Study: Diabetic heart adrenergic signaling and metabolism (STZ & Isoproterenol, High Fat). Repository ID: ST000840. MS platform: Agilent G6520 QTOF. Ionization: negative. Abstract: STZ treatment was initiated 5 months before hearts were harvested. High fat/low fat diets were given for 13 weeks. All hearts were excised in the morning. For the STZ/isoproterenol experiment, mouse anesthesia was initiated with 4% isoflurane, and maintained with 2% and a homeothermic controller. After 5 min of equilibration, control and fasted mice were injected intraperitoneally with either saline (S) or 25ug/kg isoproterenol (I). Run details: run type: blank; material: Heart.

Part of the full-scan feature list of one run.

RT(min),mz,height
27.64,283.250,1.3e4
28.37,599.210,7.4e3
28.39,635.185,1.3e4
28.63,331.252,7.5e3
30.13,583.232,8.4e3
30.44,818.560,1.1e4
30.56,821.544,1.1e4
30.61,699.470,6.6e3
30.69,794.521,1.0e4
30.97,820.541,2.3e4
31.49,870.557,9.1e3
32.56,845.576,7.3e3
32.76,847.560,1.1e4
32.83,846.557,2.3e4
32.85,844.572,1.4e4
